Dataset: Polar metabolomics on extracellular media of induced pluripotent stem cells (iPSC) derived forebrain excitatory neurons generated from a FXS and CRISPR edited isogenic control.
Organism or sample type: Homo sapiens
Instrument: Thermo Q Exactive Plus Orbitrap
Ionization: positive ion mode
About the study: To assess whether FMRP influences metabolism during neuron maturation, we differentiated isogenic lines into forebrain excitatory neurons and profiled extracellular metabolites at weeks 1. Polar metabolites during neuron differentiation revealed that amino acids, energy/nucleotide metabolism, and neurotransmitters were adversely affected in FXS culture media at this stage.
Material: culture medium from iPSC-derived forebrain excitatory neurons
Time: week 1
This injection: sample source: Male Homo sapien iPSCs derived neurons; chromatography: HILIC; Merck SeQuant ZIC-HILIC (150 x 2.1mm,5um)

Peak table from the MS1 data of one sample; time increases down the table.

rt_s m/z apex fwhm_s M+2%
634 218.984 4.8e4 49 -
634 154.053 3.9e4 57 -
634 209.129 3.1e4 140 -
634 89.108 3.0e4 26 -
634 118.123 2.9e4 17 -
634 115.050 2.9e4 25 -
634 116.002 2.7e4 25 -
634 111.069 2.7e4 34 -
634 113.091 2.6e4 19 -
634 252.048 2.5e4 10 -
635 162.929 9.0e4 52 -
635 220.920 5.3e4 51 -
635 226.936 5.2e4 48 -
635 234.918 5.2e4 39 -
635 197.129 2.7e4 16 -
635 227.102 2.6e4 9 -
635 168.946 2.6e4 35 -
635 160.116 2.3e4 29 -
635 187.108 2.3e4 36 -
635 84.064 2.1e4 9 -
637 120.972 1.2e5 55 -
637 137.984 1.2e5 57 -
637 197.008 9.9e4 55 -
637 223.954 3.6e4 26 -
637 261.946 2.8e4 20 -
637 150.103 2.6e4 32 -
637 194.940 2.3e4 19 -
637 220.925 2.2e4 19 -
637 195.113 2.1e4 32 -
638 134.118 1.0e5 25 -
638 164.930 5.9e4 49 -
638 201.973 4.3e4 38 -
638 149.082 4.2e4 54 -
638 211.952 3.1e4 25 -
638 185.128 2.8e4 82 -
638 167.093 2.6e4 124 -
638 257.149 2.2e4 32 -
638 174.112 1.8e4 12 -
640 323.145 1.2e5 20 -
640 203.007 8.4e4 26 -
